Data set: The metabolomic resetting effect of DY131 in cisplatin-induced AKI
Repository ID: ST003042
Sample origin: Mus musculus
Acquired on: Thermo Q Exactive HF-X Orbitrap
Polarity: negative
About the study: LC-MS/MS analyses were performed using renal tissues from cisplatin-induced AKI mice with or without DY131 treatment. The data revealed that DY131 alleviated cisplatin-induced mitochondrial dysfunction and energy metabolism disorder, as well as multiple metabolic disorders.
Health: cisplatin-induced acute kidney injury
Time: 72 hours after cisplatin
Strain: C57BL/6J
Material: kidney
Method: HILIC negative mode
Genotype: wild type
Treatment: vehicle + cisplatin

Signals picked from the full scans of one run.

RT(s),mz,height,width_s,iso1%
222,125.034,3.7e4,16,-
222,167.118,3.6e4,7,-
222,923.505,3.6e4,14,-
223,530.300,2.2e5,4,-
223,297.243,1.1e5,4,-
223,243.135,7.9e4,3,-
223,196.001,7.0e4,19,-
223,137.034,5.1e4,8,-
223,250.144,4.0e4,16,-
224,1049.677,2.3e5,4,-
224,557.319,2.2e5,6,-
224,248.095,1.9e5,4,-
224,146.027,1.8e5,5,-
224,524.278,1.6e5,5,-
224,760.511,1.4e5,5,43
224,596.357,1.1e5,5,-
224,409.235,8.0e4,5,-
224,183.076,4.9e4,9,-
224,133.049,4.5e4,4,-
225,566.382,2.2e5,4,-
225,758.498,1.5e5,5,42
225,501.281,8.8e4,4,-
225,246.991,7.7e4,4,-
225,233.078,5.9e4,10,-
225,97.757,3.4e4,10,-
226,197.056,1.1e5,20,-
226,180.027,5.8e4,15,-
226,219.038,3.8e4,6,-
227,271.227,1.6e5,4,-
227,107.035,3.2e4,7,-
228,476.278,2.1e5,4,-
228,202.107,1.3e5,4,-
228,84.044,1.1e5,4,-
228,189.112,8.6e4,4,-
228,132.867,5.8e4,7,-
228,269.212,5.1e4,5,-
228,297.152,3.1e4,5,-
229,148.006,2.4e5,4,-
229,240.035,2.2e4,6,-
230,125.899,8.2e4,19,-
230,116.034,6.1e4,7,-
230,140.034,2.1e4,6,-
232,248.095,1.1e5,4,-
232,146.965,1.1e5,6,-
232,226.996,9.2e4,9,-
232,197.042,7.8e4,6,-
232,95.951,7.3e4,12,-
232,90.027,3.4e4,4,-
232,241.180,2.2e4,5,-
232,180.999,2.1e5,4,-
232,246.153,1.3e5,4,-
232,254.015,9.2e4,14,-
232,100.003,7.6e4,6,-
232,228.992,3.3e4,7,-
233,273.127,1.6e5,6,-
234,214.021,2.0e5,4,-
234,74.024,1.7e5,5,-
234,313.119,9.9e4,4,-
234,118.040,3.2e4,4,-
235,108.019,2.2e5,5,-
235,130.086,7.0e4,15,-
235,173.985,6.1e4,6,-
236,186.112,2.8e5,4,-
236,109.039,1.1e5,6,-
236,157.122,9.5e4,13,-
236,105.978,7.0e4,16,-
236,179.037,6.3e4,20,-
236,103.980,5.2e4,12,-
236,199.072,5.0e4,5,-
236,191.019,4.7e4,9,-
237,303.049,2.6e5,5,-
237,114.018,1.6e5,42,-
237,169.061,1.4e5,5,-
237,349.077,1.2e5,4,-
237,167.045,1.2e5,4,-
237,92.024,1.0e5,5,-
237,133.049,8.8e4,4,-
237,425.062,8.6e4,4,-
237,218.006,5.6e4,16,-
238,573.110,1.3e5,4,-
239,96.959,6.8e4,12,-
240,308.098,2.8e5,4,-
240,107.049,1.1e5,8,-
241,293.033,1.4e5,5,-
242,307.034,2.7e5,4,-
242,247.013,1.5e5,5,-
242,71.013,7.4e4,3,-
242,120.037,1.1e5,11,-
243,251.088,8.9e4,6,-
245,140.009,1.1e5,4,-
245,137.023,8.0e4,8,-
245,148.039,6.3e4,59,-
245,159.029,2.1e4,6,-
246,131.070,2.2e5,5,-
246,197.042,8.9e4,19,-
246,232.976,6.4e4,6,-
247,200.060,2.0e5,4,-
247,193.071,1.4e5,5,-
247,261.028,1.1e5,5,-
248,145.049,1.4e5,5,-
249,129.018,1.2e5,10,-
249,138.019,1.1e5,92,-
250,99.007,2.5e5,18,-
250,109.039,8.5e4,31,-
250,105.978,5.0e4,32,-
251,143.045,1.2e5,7,-
251,191.029,6.6e4,4,-
251,252.029,3.9e4,6,-
251,173.986,3.4e4,10,-
252,150.041,2.1e5,5,-
252,218.122,1.5e5,4,-
252,240.098,6.8e4,12,-
252,126.030,5.2e4,22,-
253,146.965,1.6e5,14,-
253,186.076,1.5e5,4,-
253,302.055,1.1e5,4,-
253,469.099,7.7e4,8,-
253,451.090,6.8e4,6,-
253,296.073,6.4e4,5,-
253,216.124,6.2e4,5,-
253,211.081,5.8e4,6,-
253,925.521,2.6e4,4,-
254,149.044,9.4e4,16,-
254,254.015,8.5e4,43,-
254,73.028,6.1e4,25,-
254,923.505,4.6e4,4,-
254,251.103,4.5e4,7,-
254,243.098,3.0e4,9,-
254,303.094,2.6e4,6,-
254,290.001,3.4e4,12,-
255,95.024,8.7e4,18,-
256,252.978,1.2e5,4,-
256,130.086,9.2e4,16,-
256,166.050,5.9e4,92,-
256,134.893,3.3e4,17,-
257,107.049,9.0e4,4,-
257,131.034,5.9e4,13,-
257,150.055,5.1e4,13,-
257,93.033,4.6e4,7,-
257,125.034,3.4e4,19,-
257,810.528,2.1e4,9,-
258,158.045,1.2e5,5,-
258,157.122,9.2e4,65,-
258,218.006,5.2e4,15,-
258,415.196,4.2e4,4,-
258,156.066,3.8e4,10,-
259,214.108,1.5e5,4,-
259,220.064,8.3e4,5,-
260,221.971,2.1e5,4,-
260,71.013,1.6e4,26,-
261,544.266,1.9e5,5,33
261,130.050,1.5e5,4,-
261,102.026,1.2e5,33,-
261,242.077,7.4e4,4,-
261,86.024,4.8e4,10,-
262,174.076,1.8e5,5,-
262,185.056,5.3e4,4,-
262,132.867,3.2e4,6,-
262,298.069,1.7e4,4,-
264,306.057,2.3e5,5,-
264,643.287,1.2e5,4,34
264,319.139,6.4e4,6,-
264,200.092,4.1e4,15,-
264,199.071,4.0e4,17,-
264,328.039,3.7e4,5,-
264,183.040,3.1e4,4,-
264,207.050,1.7e4,8,-
264,363.130,1.3e4,13,-
265,230.102,2.8e5,6,-
265,152.034,2.2e5,11,-
265,177.033,2.0e5,7,-
265,308.077,6.7e4,6,-
265,259.012,5.2e4,6,-
265,190.071,2.6e4,5,-
265,168.102,1.5e4,6,-
266,96.959,1.2e5,17,-
266,95.951,8.0e4,23,-
266,293.099,5.7e4,6,-
266,177.979,5.0e4,28,-
267,252.978,2.0e4,6,-
267,110.035,1.6e5,29,-
267,202.107,1.4e5,5,-
267,94.979,7.8e4,5,-
267,162.022,6.3e4,14,-
267,288.017,5.0e4,6,-
267,193.034,4.0e4,5,-
267,336.072,3.6e4,10,-
267,163.017,2.8e4,4,-
268,116.933,2.1e5,87,-
268,595.288,1.5e5,4,-
268,307.103,1.1e5,6,-
268,131.070,8.1e4,5,-
268,282.251,2.7e4,16,-
268,297.152,2.5e4,5,-
268,159.029,2.1e4,7,-
268,108.044,1.7e4,8,-
268,167.118,1.6e4,13,-
269,144.029,1.8e5,8,-
269,126.018,1.1e5,8,-
269,522.284,5.7e4,7,-
269,238.021,4.2e4,5,-
269,82.029,2.4e4,13,-
269,107.049,1.3e4,4,-
270,455.079,2.6e4,4,-
270,206.048,2.5e4,8,-
270,251.103,2.2e4,5,-
270,216.087,2.1e4,14,-
270,93.033,2.0e4,7,-
270,80.964,1.6e4,17,-
270,205.866,1.5e4,9,-
271,130.050,2.5e5,6,-
271,140.034,2.1e5,8,-
271,88.039,1.4e5,60,-
271,147.065,9.4e4,5,-
271,94.029,4.1e4,67,-
271,402.071,3.9e4,7,-
271,423.125,3.5e4,6,-
271,383.076,3.0e4,9,-
271,149.944,2.4e4,8,-
271,445.058,1.8e4,7,-
271,434.141,1.8e4,6,-
272,496.268,1.8e5,4,-
272,188.092,1.2e5,5,-
272,170.045,1.0e5,9,-
272,86.006,7.9e4,15,-
272,127.896,4.7e4,40,-
272,172.957,4.0e4,19,-
272,156.066,3.6e4,15,-
272,165.055,2.9e4,32,-
272,362.049,2.8e4,11,-
272,184.060,2.2e4,11,-
272,236.004,1.8e4,14,-
272,168.066,1.8e4,11,-
272,219.006,1.5e4,9,-
272,389.087,1.2e4,6,-
273,619.288,1.3e5,5,-
273,132.867,4.7e4,15,-
273,160.039,2.8e4,30,-
273,409.235,2.6e4,4,-
273,180.066,1.9e4,11,-
273,234.097,1.8e4,5,-
274,597.304,1.5e5,3,39
274,199.169,2.0e4,18,-
275,220.082,4.7e4,6,-
275,185.081,2.6e4,11,-
275,221.971,2.6e4,7,-
275,159.065,1.6e4,14,-
275,360.012,1.3e4,7,-
276,256.058,1.8e5,6,-
277,236.078,5.5e4,5,-
277,299.005,2.0e4,10,-
278,222.098,1.8e5,5,-
278,571.288,1.6e5,4,-
278,285.094,1.2e5,5,-
278,183.015,1.1e5,4,-
278,286.002,3.6e4,6,-
278,134.864,3.0e4,11,-
278,219.976,2.2e4,5,-
278,225.149,1.6e4,8,-
278,203.868,1.3e4,10,-
279,218.006,7.4e4,16,-
280,87.019,1.9e5,5,-
280,274.002,5.8e4,6,-
280,173.081,2.7e4,20,-
281,109.051,6.5e4,12,-
282,621.334,1.8e4,4,-
282,374.991,1.3e4,6,-
282,284.267,2.7e4,21,-
282,193.008,1.7e4,9,-
283,160.060,2.8e5,5,-
283,125.899,1.1e5,45,-
283,131.034,5.7e4,16,-
283,322.060,5.4e4,4,-
283,324.093,4.7e4,4,-
283,246.074,3.0e4,9,-
283,293.176,2.2e4,18,-
283,233.154,2.2e4,8,-
284,183.015,9.8e4,5,-
284,270.007,9.0e4,7,-
284,237.973,3.0e4,5,-
284,241.217,2.2e4,44,-
285,328.981,1.9e5,4,-
285,129.055,8.8e4,41,-
285,191.019,6.5e4,6,-
285,295.227,1.9e4,19,-
285,80.964,1.9e4,7,-
286,436.087,2.8e5,4,-
286,123.901,2.6e5,66,-
286,78.958,1.4e5,5,-
286,185.056,1.2e5,6,-
286,150.041,1.1e5,4,-
286,137.034,3.6e4,6,-
286,234.975,3.4e4,21,-
286,82.953,3.4e4,7,-
287,186.076,1.2e5,10,-
287,187.096,4.3e4,16,-
287,100.003,3.9e4,12,-
287,162.055,3.1e4,27,-
288,95.024,8.3e4,44,-
289,217.119,8.3e4,9,-
289,309.170,6.1e4,52,-
289,129.679,6.0e4,7,-
289,179.037,5.3e4,41,-
289,272.098,4.8e4,5,-
289,125.034,4.3e4,39,-
289,197.092,2.1e4,9,-
290,260.077,2.5e5,7,-
290,160.060,2.1e5,6,-
290,288.076,1.6e5,6,-
290,212.090,1.4e5,5,-
290,161.045,1.1e5,51,-
290,146.024,5.0e4,70,-
291,364.282,2.2e5,4,-
291,351.177,1.1e5,4,-
291,208.118,1.1e5,4,-
291,124.039,8.0e4,70,-
291,296.182,5.4e4,4,-
291,177.039,4.6e4,17,-
291,206.154,4.4e4,65,-
291,228.064,3.8e4,5,-
292,87.007,2.2e5,53,-
292,86.024,3.9e4,5,-
292,198.089,3.3e4,4,-
292,250.144,2.1e4,27,-
293,256.235,7.5e4,67,-
293,127.014,6.6e4,66,-
293,172.957,4.3e4,12,-
293,120.011,1.5e5,6,-
293,172.060,8.3e4,8,-
293,143.070,6.0e4,40,-
293,190.995,5.4e4,5,-
293,227.139,5.1e4,8,-
293,149.044,4.6e4,15,-
293,96.008,4.1e4,18,-
293,233.154,2.1e4,10,-
294,219.106,1.2e5,4,-
294,126.018,6.9e4,25,-
294,412.084,4.4e4,4,-
294,79.938,2.9e4,6,-
295,283.077,1.5e5,5,-
295,256.058,7.1e4,5,-
295,432.091,5.4e4,4,-
295,78.958,3.7e4,4,-
295,259.012,1.9e4,7,-
296,304.097,1.0e5,5,-
296,303.232,3.4e4,47,-
296,219.976,2.9e4,9,-
297,230.102,1.2e5,7,-
297,150.055,3.6e4,18,-
298,139.025,1.3e5,6,-
298,156.066,4.4e4,18,-
299,145.049,2.4e4,13,-
299,105.978,1.9e4,8,-
300,123.901,2.8e5,23,-
300,127.896,5.2e4,23,-
300,221.066,3.8e4,8,-
300,177.039,3.1e4,10,-
301,132.867,4.1e4,14,-
301,439.157,2.3e4,7,-
301,194.081,1.9e4,15,-
302,181.047,1.4e5,5,-
302,92.024,2.9e4,32,-
302,169.086,1.9e4,7,-
303,314.064,1.7e5,13,-
303,267.073,1.3e5,5,-
303,226.995,6.8e4,8,-
303,316.062,6.0e4,13,-
303,237.087,5.0e4,5,-
303,134.864,4.4e4,15,-
303,235.973,2.2e4,14,-
304,144.065,1.8e5,5,-
304,272.054,1.5e5,7,-
304,174.076,1.4e5,6,-
304,378.176,7.6e4,4,-
305,223.056,1.1e5,8,-
305,397.145,6.9e4,4,-
305,74.024,6.5e4,10,-
305,321.130,6.1e4,3,-
305,274.051,5.2e4,7,-
305,340.125,4.0e4,6,-
305,318.050,3.8e4,7,-
305,172.957,3.4e4,10,-
305,236.077,2.9e4,6,-
305,299.073,2.1e5,8,12
305,282.251,3.1e4,23,-
306,158.045,2.2e5,29,-
306,125.899,1.1e5,23,-
306,174.991,8.8e4,25,-
306,220.995,3.6e4,6,-
306,253.217,3.4e4,66,-
306,160.910,2.3e4,18,-
307,187.108,7.4e4,8,-
307,211.001,5.4e4,5,-
307,234.975,3.7e4,18,-
307,245.043,2.4e4,4,-
308,139.025,1.3e5,6,-
308,154.036,3.4e4,17,-
308,284.267,2.7e4,19,-
308,293.176,2.1e4,16,-
308,209.044,1.9e4,5,-
